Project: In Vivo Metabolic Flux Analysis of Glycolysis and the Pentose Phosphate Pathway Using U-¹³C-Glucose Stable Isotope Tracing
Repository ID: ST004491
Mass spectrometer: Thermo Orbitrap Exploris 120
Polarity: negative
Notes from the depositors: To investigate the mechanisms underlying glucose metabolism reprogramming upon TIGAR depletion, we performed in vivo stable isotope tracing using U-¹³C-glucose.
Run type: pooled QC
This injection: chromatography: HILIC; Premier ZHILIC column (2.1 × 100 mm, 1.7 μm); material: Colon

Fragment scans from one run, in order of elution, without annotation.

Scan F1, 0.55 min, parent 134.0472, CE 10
productMz: [107.0367,134.0473]
intensity: [1,100]

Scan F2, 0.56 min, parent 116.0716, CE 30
productMz: [99.9262,107.0331,116.0719]
intensity: [15,10,100]

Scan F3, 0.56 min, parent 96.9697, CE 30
productMz: [78.9593,96.9697]
intensity: [100,59]

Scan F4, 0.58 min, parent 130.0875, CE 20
productMz: [130.0508,130.0875]
intensity: [4,100]

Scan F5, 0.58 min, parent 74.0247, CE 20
productMz: [55.5883,57.2754,74.0247]
intensity: [6,6,100]

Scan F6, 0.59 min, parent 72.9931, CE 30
productMz: [72.9930,73.0295]
intensity: [2,100]

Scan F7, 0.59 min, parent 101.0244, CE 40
productMz: [59.0139]
intensity: [100]

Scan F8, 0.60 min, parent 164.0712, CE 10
productMz: [75.4656,111.6797,125.3433,164.0718]
intensity: [41,48,58,100]

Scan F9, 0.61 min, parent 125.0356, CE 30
productMz: [82.0050,125.0356]
intensity: [6,100]

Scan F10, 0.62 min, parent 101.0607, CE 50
productMz: [100.9462,101.0609]
intensity: [30,100]

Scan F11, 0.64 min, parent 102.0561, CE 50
productMz: [55.0079,55.7818,102.0562]
intensity: [56,57,100]

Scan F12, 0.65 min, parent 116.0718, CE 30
productMz: [99.9260,116.0716]
intensity: [41,100]

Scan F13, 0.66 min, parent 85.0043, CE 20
productMz: [55.8626,59.6696,64.5540,75.1813,75.7513]
intensity: [84,100,83,84,86]

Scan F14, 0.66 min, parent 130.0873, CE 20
productMz: [72.4248,130.0870]
intensity: [3,100]

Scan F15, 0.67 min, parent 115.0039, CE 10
productMz: [71.0139]
intensity: [100]

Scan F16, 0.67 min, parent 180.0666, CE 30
productMz: [54.8589,56.5805,128.1940,129.7359,148.6508]
intensity: [84,98,100,91,88]

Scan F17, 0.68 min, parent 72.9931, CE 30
productMz: [56.0172,72.9932]
intensity: [22,100]

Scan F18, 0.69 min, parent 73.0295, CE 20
productMz: [61.3750,62.0878]
intensity: [95,100]

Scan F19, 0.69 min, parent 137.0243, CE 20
productMz: [93.0344,137.0237]
intensity: [72,100]

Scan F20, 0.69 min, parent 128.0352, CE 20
productMz: [107.1377,128.0353]
intensity: [5,100]

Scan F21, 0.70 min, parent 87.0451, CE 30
productMz: [52.2819,73.4075,87.0453]
intensity: [28,26,100]

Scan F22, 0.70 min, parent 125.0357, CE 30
productMz: [77.5798,100.1354,125.0359]
intensity: [14,14,100]

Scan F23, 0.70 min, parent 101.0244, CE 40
productMz: [68.6755]
intensity: [100]

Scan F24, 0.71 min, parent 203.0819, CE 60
productMz: [59.0138,201.0721]
intensity: [100,39]

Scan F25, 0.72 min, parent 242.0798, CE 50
productMz: [74.0285,80.9516,181.1599,201.0707,202.0788,203.0873,224.1653,225.1497,225.1756]
intensity: [4,4,45,42,100,100,11,69,6]

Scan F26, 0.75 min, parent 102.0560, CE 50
productMz: [102.0563]
intensity: [100]

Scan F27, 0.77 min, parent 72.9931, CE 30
productMz: [72.9932,73.0295]
intensity: [3,100]

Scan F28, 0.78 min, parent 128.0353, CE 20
productMz: [56.8607,128.0356]
intensity: [4,100]

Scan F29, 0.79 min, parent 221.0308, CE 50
productMz: [59.0139,79.9576,80.9655,106.9811,148.0074,178.9843,193.9953,201.0713,202.0788,202.9790,203.0872,221.0312]
intensity: [5,15,5,4,6,16,10,32,96,4,100,9]

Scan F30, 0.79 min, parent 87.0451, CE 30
productMz: [72.0419,87.0452]
intensity: [49,100]

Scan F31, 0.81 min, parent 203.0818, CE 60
productMz: [59.0138,100.8876,105.8893,201.0713]
intensity: [100,5,4,34]

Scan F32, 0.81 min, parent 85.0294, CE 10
productMz: [57.9934,85.0296]
intensity: [16,100]

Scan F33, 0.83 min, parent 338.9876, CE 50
productMz: [61.9884,183.0138,201.0219,201.0716,202.0788,202.1024,203.0867]
intensity: [5,8,7,26,100,6,96]

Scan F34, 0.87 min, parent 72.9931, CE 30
productMz: [64.8992,72.9931]
intensity: [34,100]

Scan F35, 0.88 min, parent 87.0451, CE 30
productMz: [80.8450,87.0453]
intensity: [33,100]

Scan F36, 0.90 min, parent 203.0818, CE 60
productMz: [59.0139,201.0715]
intensity: [100,26]

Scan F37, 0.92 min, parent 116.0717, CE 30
productMz: [99.9254,116.0715]
intensity: [49,100]

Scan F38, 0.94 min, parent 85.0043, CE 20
productMz: [56.2070]
intensity: [100]

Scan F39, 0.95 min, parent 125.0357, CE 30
productMz: [53.9483,59.0140,79.8718,82.9589,125.0360]
intensity: [36,40,36,33,100]

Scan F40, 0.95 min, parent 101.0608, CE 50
productMz: [50.9587,51.9751,53.8968,54.0799,65.0215,67.0882,74.9819,75.9030,83.8826,84.0204,85.0494,95.8935]
intensity: [83,86,79,84,76,83,93,86,100,74,78,72]

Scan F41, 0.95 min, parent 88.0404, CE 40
productMz: [63.8793,88.0405]
intensity: [8,100]

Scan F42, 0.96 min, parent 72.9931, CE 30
productMz: [53.5540,72.9931]
intensity: [55,100]

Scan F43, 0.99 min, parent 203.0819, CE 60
productMz: [59.0138,201.0719]
intensity: [100,27]

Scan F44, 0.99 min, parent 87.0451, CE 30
productMz: [50.9544,54.9540,55.9137,57.0660,62.0348,65.8968,67.0137,74.0513,87.0450]
intensity: [99,66,66,78,62,79,68,91,100]

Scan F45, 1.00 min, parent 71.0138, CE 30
productMz: [71.0140]
intensity: [100]

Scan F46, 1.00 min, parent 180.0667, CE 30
productMz: [101.2231,103.3224,180.0655]
intensity: [100,83,97]

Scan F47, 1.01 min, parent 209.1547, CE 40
productMz: [201.0718,202.0788,203.0867,209.1549]
intensity: [32,100,90,84]

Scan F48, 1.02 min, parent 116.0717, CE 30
productMz: [99.9261,116.0716]
intensity: [27,100]

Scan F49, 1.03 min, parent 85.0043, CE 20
productMz: [65.9050]
intensity: [100]

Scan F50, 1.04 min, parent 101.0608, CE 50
productMz: [53.0061,101.0608]
intensity: [12,100]

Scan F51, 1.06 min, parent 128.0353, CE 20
productMz: [56.2102,128.0353]
intensity: [4,100]
